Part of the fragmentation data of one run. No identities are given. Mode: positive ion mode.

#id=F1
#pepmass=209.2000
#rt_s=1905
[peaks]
[149.0551,1.00]
[191.0600,0.79]
[167.0471,0.52]

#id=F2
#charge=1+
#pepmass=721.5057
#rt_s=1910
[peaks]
[703.5938,1.00]
[702.6809,0.87]
[636.5394,0.74]
[662.2751,0.50]
[639.2070,0.42]
[663.6016,0.39]
[661.4386,0.39]
[397.2642,0.38]
[533.3630,0.35]
[653.7739,0.32]

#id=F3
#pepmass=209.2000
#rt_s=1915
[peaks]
[148.9975,1.00]
[191.0125,0.78]
[167.0004,0.57]
[139.1593,0.08]
[189.7835,0.06]

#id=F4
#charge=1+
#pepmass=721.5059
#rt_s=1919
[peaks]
[703.5853,1.00]
[636.3563,0.74]
[640.0801,0.65]
[654.2106,0.64]
[704.4631,0.62]
[639.2161,0.54]
[661.5834,0.51]
[663.5547,0.44]
[397.2975,0.39]
[653.3842,0.36]

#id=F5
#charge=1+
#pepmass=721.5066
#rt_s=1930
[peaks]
[636.5044,1.00]
[635.7999,0.99]
[663.8625,0.90]
[661.6123,0.86]
[639.3661,0.83]
[397.3925,0.63]
[702.7964,0.63]
[663.1363,0.61]
[653.1324,0.58]
[703.6288,0.50]

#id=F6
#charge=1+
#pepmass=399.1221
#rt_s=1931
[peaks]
[299.1406,1.00]
[381.3302,0.16]
[199.1433,0.13]
[213.0909,0.12]
[255.1299,0.12]
[380.4183,0.08]
[339.2092,0.07]
[296.3205,0.06]
[341.1766,0.05]
[267.1808,0.05]

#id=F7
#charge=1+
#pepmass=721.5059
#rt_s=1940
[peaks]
[661.6055,1.00]
[703.6648,0.76]
[639.2998,0.75]
[636.1834,0.72]
[397.3128,0.66]
[663.4500,0.43]
[640.4772,0.40]
[702.6221,0.37]
[581.2711,0.34]
[685.7408,0.33]

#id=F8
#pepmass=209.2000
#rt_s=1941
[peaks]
[149.0082,1.00]
[191.0081,0.78]
[166.9914,0.48]
[139.0782,0.08]
[182.2238,0.06]
[190.0097,0.06]

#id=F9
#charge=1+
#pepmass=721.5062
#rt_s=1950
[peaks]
[639.3752,1.00]
[636.3864,0.80]
[703.7007,0.78]
[661.3085,0.69]
[637.1660,0.53]
[663.4905,0.44]
[662.7164,0.43]
[397.3817,0.43]
[635.0517,0.42]
[595.3778,0.40]

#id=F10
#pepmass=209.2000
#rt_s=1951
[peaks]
[148.9890,1.00]
[191.0216,0.86]
[166.9711,0.47]
[182.2339,0.14]
[139.0686,0.13]
[189.7959,0.04]

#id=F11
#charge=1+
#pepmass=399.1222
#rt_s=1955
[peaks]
[299.1330,1.00]
[381.2291,0.19]
[255.2144,0.15]
[213.0804,0.13]
[199.0402,0.13]
[339.0929,0.10]
[296.3219,0.09]
[341.1825,0.09]
[316.9482,0.08]
[353.2772,0.07]

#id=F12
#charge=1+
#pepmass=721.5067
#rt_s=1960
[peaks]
[635.9958,1.00]
[703.4550,0.62]
[661.3319,0.55]
[639.1542,0.51]
[704.7892,0.51]
[640.0533,0.38]
[397.2430,0.36]
[702.5163,0.36]
[595.4888,0.33]
[636.9338,0.32]

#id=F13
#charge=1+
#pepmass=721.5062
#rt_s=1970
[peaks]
[636.2345,1.00]
[703.6746,0.79]
[704.5315,0.65]
[702.8312,0.63]
[639.2306,0.50]
[661.2975,0.43]
[571.3092,0.38]
[637.1372,0.37]
[663.7360,0.35]
[397.4167,0.34]

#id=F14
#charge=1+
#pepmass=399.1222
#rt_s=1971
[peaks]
[299.1709,1.00]
[381.2986,0.24]
[199.0609,0.15]
[213.1007,0.13]
[255.2805,0.12]
[317.2540,0.09]
[353.2943,0.07]
[339.2145,0.07]
[341.2288,0.07]
[311.3419,0.06]

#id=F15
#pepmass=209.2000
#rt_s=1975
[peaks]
[149.0086,1.00]
[191.0599,0.76]
[167.1064,0.42]
[139.1115,0.10]

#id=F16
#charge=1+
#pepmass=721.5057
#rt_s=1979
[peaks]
[636.3588,1.00]
[639.4034,0.80]
[703.5441,0.76]
[663.4869,0.46]
[638.5409,0.37]
[581.3586,0.34]
[661.5271,0.31]
[640.2776,0.29]
[704.4709,0.28]
[664.3232,0.28]

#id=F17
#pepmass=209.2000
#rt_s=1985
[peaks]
[149.0239,1.00]
[190.9948,0.82]
[166.9694,0.44]
[139.1445,0.13]
[182.2046,0.09]
[192.0870,0.04]

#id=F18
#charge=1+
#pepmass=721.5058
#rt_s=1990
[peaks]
[703.6336,1.00]
[639.3595,0.92]
[704.5791,0.85]
[663.5832,0.79]
[660.8346,0.72]
[661.6267,0.70]
[702.6588,0.65]
[397.3936,0.50]
[653.3489,0.46]
[636.4918,0.43]

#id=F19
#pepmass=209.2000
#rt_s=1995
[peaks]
[149.0097,1.00]
[190.9958,0.89]
[167.0545,0.54]
[182.2192,0.08]
[166.0686,0.04]

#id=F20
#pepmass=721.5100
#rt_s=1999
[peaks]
[636.1758,1.00]
[639.1779,0.85]
[661.5234,0.67]
[703.7086,0.66]
[595.4656,0.42]
[637.1705,0.38]
[555.0920,0.37]
[702.6723,0.37]
[663.0413,0.32]
[635.0220,0.31]

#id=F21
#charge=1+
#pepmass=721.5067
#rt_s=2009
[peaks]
[721.4977,1.00]
[636.2952,0.32]
[639.1550,0.21]
[663.4686,0.21]
[703.6325,0.18]
[640.0312,0.17]
[702.8157,0.17]
[595.3698,0.15]
[637.2512,0.14]
[661.5659,0.13]

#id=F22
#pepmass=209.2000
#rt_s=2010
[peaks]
[148.9784,1.00]
[191.0091,0.82]
[167.0226,0.56]
[139.0206,0.15]
[182.2090,0.06]

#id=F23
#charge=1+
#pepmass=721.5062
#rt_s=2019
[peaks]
[636.1860,1.00]
[703.6636,0.97]
[639.2484,0.68]
[397.2383,0.52]
[637.1423,0.52]
[702.8462,0.47]
[663.7562,0.40]
[686.0112,0.37]
[640.0078,0.35]
[653.1747,0.35]

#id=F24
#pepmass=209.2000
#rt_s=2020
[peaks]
[190.9892,1.00]
[149.0108,0.87]
[166.9950,0.52]
[182.1354,0.09]
[139.1476,0.06]

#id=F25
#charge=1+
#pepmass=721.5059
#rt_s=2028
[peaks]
[721.5126,1.00]
[636.4239,0.29]
[661.4083,0.23]
[703.6341,0.21]
[639.3014,0.17]
[637.3361,0.14]
[663.3041,0.14]
[635.6395,0.13]
[702.8339,0.10]
[704.5122,0.09]

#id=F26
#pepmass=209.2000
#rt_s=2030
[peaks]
[149.0146,1.00]
[191.0461,0.85]
[167.0094,0.52]
[182.1354,0.12]
[139.1791,0.07]
[190.1771,0.04]
[166.0077,0.04]
[192.0941,0.03]

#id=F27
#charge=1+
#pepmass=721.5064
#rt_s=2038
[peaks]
[703.6877,1.00]
[636.5654,0.77]
[704.7142,0.62]
[663.3276,0.52]
[661.5200,0.51]
[639.2003,0.48]
[702.8122,0.48]
[623.4896,0.42]
[591.0035,0.39]
[397.3243,0.32]

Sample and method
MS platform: LTQ Velos ETD
Study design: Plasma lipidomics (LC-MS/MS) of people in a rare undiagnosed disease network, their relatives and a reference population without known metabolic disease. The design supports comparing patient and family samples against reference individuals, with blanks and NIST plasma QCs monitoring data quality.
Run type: blank
Method: LC-MS/MS lipidomics positive mode
Title: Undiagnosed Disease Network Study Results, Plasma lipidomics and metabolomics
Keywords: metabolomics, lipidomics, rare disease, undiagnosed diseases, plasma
